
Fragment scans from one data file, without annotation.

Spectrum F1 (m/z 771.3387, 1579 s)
```text
197.0990[68]
308.1488[82]
333.1456[86]
363.1841[85]
377.1440[70]
394.1901[70]
407.1992[69]
667.3116[68]
755.3338[100]
771.3328[66]
```

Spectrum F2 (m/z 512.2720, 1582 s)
```text
512.2717[100]
```

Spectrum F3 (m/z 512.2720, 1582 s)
```text
118.0649[51]
144.0798[100]
167.0599[59]
170.0945[46]
191.0948[65]
224.1140[60]
267.1053[70]
295.1043[68]
303.1871[46]
307.1425[81]
```

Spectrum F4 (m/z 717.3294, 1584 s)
```text
717.3284[100]
```

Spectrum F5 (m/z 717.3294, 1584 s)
```text
120.0771[23]
248.1390[27]
249.1396[22]
293.1389[22]
294.1510[31]
323.1689[29]
325.1830[29]
365.2086[20]
367.1609[100]
395.1580[71]
```

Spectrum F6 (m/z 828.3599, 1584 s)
```text
828.3588[100]
```

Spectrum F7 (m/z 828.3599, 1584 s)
```text
120.0794[18]
136.0375[17]
187.1065[15]
256.1302[10]
319.1353[13]
335.1271[10]
351.1215[15]
404.2339[10]
682.2546[28]
828.3627[100]
```

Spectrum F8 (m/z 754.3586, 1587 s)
```text
754.3589[100]
```

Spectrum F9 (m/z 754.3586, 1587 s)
```text
172.0837[5]
182.0933[5]
197.1070[4]
250.1333[9]
316.1166[5]
319.1811[5]
454.1720[5]
454.2315[5]
640.2909[6]
754.3551[100]
```

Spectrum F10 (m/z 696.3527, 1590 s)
```text
696.3528[100]
```

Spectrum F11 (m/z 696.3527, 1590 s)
```text
124.1100[8]
170.0935[9]
184.1073[27]
194.0925[8]
234.1010[9]
262.1049[9]
295.1277[10]
396.2281[8]
433.1606[11]
696.3478[100]
```

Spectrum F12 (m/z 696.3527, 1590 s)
```text
142.0649[21]
168.0765[21]
224.0763[26]
266.1136[21]
339.1528[14]
473.2296[16]
566.2604[16]
626.8281[14]
667.3555[13]
696.3531[100]
```

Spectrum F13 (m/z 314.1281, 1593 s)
```text
314.1281[100]
```

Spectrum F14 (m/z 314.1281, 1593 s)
```text
133.0418[3]
142.0528[7]
143.0687[4]
198.0787[4]
239.0721[6]
244.0948[3]
298.0909[7]
299.1044[8]
312.1212[7]
314.1266[100]
```

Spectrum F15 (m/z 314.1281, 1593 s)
```text
102.1271[19]
110.0969[9]
140.0476[17]
173.1208[14]
233.0692[24]
272.1203[17]
282.1061[16]
299.1010[33]
312.1054[9]
314.1263[100]
```

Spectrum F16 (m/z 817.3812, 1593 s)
```text
817.3798[100]
```

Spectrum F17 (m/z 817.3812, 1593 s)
```text
255.1111[49]
276.1265[27]
304.1240[27]
317.1582[29]
363.1697[100]
391.1548[33]
395.1994[40]
407.1921[41]
409.1925[29]
577.2043[37]
```

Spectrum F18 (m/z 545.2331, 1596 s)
```text
545.2324[100]
```

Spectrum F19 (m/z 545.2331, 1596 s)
```text
112.1067[25]
252.1533[39]
284.0964[39]
485.1342[54]
499.1585[36]
515.1804[85]
516.1843[52]
529.2029[76]
530.2077[50]
545.2307[100]
```

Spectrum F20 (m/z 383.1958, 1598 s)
```text
383.1958[100]
```

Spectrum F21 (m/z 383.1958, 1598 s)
```text
136.0749[55]
170.0947[49]
180.1001[96]
195.1074[100]
208.1146[45]
221.1092[47]
229.9379[41]
278.1708[69]
306.1666[52]
367.1872[49]
```

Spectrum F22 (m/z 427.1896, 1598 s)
```text
427.1905[100]
```

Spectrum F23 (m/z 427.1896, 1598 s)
```text
124.1099[9]
144.0817[14]
181.0778[10]
267.1170[11]
359.1355[13]
383.1265[14]
398.1453[9]
411.1494[22]
425.1760[16]
427.1907[100]
```

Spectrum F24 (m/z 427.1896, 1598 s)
```text
133.0385[43]
238.0908[49]
266.1422[38]
277.0921[54]
305.1512[45]
377.1346[41]
409.1716[100]
410.1837[58]
411.1640[82]
427.1866[64]
```

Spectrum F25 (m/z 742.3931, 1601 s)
```text
742.3943[100]
```

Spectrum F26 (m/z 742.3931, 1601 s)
```text
171.0980[21]
189.0665[15]
207.0853[16]
351.2047[20]
389.0936[15]
549.2630[41]
710.3647[100]
711.3638[90]
712.3512[33]
742.3949[69]
```

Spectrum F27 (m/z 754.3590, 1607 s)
```text
754.3597[100]
```

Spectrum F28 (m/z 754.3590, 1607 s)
```text
147.1164[5]
158.0581[4]
174.0954[5]
322.6636[4]
323.1346[6]
458.2034[6]
510.2031[5]
668.3190[8]
694.3041[4]
754.3621[100]
```

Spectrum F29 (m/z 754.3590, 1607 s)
```text
129.0676[12]
183.8852[10]
321.1010[10]
355.2200[21]
365.1452[9]
376.1927[12]
497.1834[13]
612.1751[24]
640.2836[12]
754.3615[100]
```

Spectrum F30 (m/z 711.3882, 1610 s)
```text
711.3881[100]
```

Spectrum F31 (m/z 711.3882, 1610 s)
```text
120.0782[9]
158.0863[7]
169.0854[16]
243.1169[8]
254.1266[11]
258.1038[8]
273.1414[12]
347.1805[8]
365.1830[10]
711.3882[100]
```

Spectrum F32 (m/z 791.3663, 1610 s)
```text
791.3645[100]
```

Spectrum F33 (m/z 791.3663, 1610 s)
```text
107.0869[25]
202.0800[42]
262.1007[25]
275.1013[42]
363.1654[100]
364.1711[35]
365.1751[35]
381.1736[86]
553.2382[31]
722.0999[25]
```

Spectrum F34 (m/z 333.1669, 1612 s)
```text
333.1663[100]
```

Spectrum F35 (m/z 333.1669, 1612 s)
```text
118.0625[15]
191.0566[21]
196.0785[14]
201.1732[16]
222.1205[33]
237.1301[12]
252.9933[18]
260.1264[24]
270.1050[100]
303.1397[29]
```

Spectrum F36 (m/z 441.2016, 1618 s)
```text
441.2017[100]
```

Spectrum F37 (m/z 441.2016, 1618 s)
```text
267.1149[100]
273.1314[52]
295.1032[38]
316.1647[32]
377.1485[49]
382.1918[27]
409.1700[47]
410.1979[33]
419.1893[28]
421.2835[25]
```

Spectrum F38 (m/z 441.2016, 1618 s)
```text
115.0523[60]
121.0528[69]
197.1339[67]
207.0911[100]
236.1245[86]
267.1120[53]
294.1327[74]
295.1083[68]
381.1771[52]
409.1772[78]
```

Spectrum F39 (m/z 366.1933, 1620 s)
```text
365.1873[15]
366.1935[100]
```

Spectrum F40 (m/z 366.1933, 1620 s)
```text
121.0863[33]
124.1101[100]
168.0715[33]
183.1059[45]
220.1201[45]
223.0822[59]
224.1165[41]
243.0725[29]
319.1780[39]
335.1771[39]
```

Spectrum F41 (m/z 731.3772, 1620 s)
```text
729.3643[34]
731.3787[100]
```

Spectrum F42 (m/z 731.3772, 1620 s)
```text
134.0558[67]
136.1117[46]
164.0213[73]
188.0735[73]
295.2094[47]
391.2242[55]
557.2844[49]
629.3524[49]
713.3591[100]
714.3607[63]
```

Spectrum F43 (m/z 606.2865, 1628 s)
```text
606.2858[100]
```

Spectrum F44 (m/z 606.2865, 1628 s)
```text
143.0695[67]
192.0586[55]
267.0741[58]
353.1600[89]
397.1681[60]
409.1469[57]
504.2054[100]
505.2092[51]
517.2089[66]
575.2523[95]
```

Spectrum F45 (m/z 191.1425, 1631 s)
```text
105.0717[53]
107.0841[100]
117.0729[59]
119.0847[43]
122.1045[45]
128.0544[40]
132.0566[43]
158.1080[43]
161.0915[62]
174.9968[47]
```

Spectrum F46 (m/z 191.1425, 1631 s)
```text
106.0695[37]
121.0635[100]
123.0753[19]
132.9910[95]
144.0949[82]
169.1926[18]
173.1309[47]
```

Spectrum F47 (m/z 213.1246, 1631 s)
```text
213.1245[100]
```

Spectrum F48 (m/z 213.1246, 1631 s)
```text
102.1307[47]
156.9550[100]
168.2396[24]
```

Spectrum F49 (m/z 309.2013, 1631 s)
```text
102.1282[100]
103.1312[8]
121.0513[1]
191.1426[15]
192.1462[2]
213.1245[5]
241.1742[1]
271.2623[12]
272.2658[2]
299.2931[2]
```

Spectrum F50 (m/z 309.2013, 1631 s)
```text
115.0542[45]
119.0809[92]
158.0928[74]
165.0836[59]
202.8588[40]
225.0730[100]
236.1371[73]
249.0940[53]
252.0961[88]
280.1193[68]
```

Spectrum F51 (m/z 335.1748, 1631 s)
```text
335.1749[100]
```

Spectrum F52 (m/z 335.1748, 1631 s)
```text
146.0966[35]
170.0959[20]
196.1039[25]
223.1267[24]
225.1364[23]
249.1425[16]
263.1463[16]
275.1539[22]
291.1815[70]
335.1739[100]
```

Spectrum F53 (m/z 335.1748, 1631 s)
```text
131.0700[29]
146.0891[22]
169.0706[36]
234.0905[23]
261.0483[26]
273.1361[62]
291.1812[33]
309.1531[32]
328.1535[26]
335.1744[100]
```

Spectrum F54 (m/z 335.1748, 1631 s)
```text
133.0912[29]
169.0858[15]
170.0873[23]
205.0631[21]
222.1213[23]
263.1435[24]
275.1432[20]
306.1315[43]
307.1740[14]
335.1751[100]
```

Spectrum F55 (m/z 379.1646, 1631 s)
```text
379.1643[100]
```

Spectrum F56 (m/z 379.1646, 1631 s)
```text
140.1015[12]
166.0613[11]
167.0580[10]
220.0900[10]
226.0846[10]
238.0822[12]
275.1461[12]
301.1307[13]
335.1765[16]
379.1647[100]
```

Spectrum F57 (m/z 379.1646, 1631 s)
```text
124.0756[11]
170.0962[18]
195.0872[17]
220.1064[14]
245.0692[10]
254.1119[20]
281.1367[16]
303.1480[11]
323.1707[11]
379.1635[100]
```

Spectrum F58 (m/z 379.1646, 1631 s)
```text
124.0742[77]
137.0738[51]
164.1070[50]
170.0757[68]
181.0925[89]
188.0664[100]
250.1362[68]
320.1458[61]
333.1518[66]
367.0839[64]
```

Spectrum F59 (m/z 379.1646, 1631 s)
```text
122.0917[43]
123.1031[50]
169.0836[73]
234.0928[47]
247.0816[32]
261.1047[56]
291.1084[51]
292.1668[100]
293.1194[34]
297.1620[42]
```

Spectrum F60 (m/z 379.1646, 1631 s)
```text
118.0648[18]
134.1065[13]
170.1014[13]
196.0643[16]
210.1255[12]
247.1172[19]
248.1228[13]
303.1394[16]
353.1216[13]
379.1618[100]
```
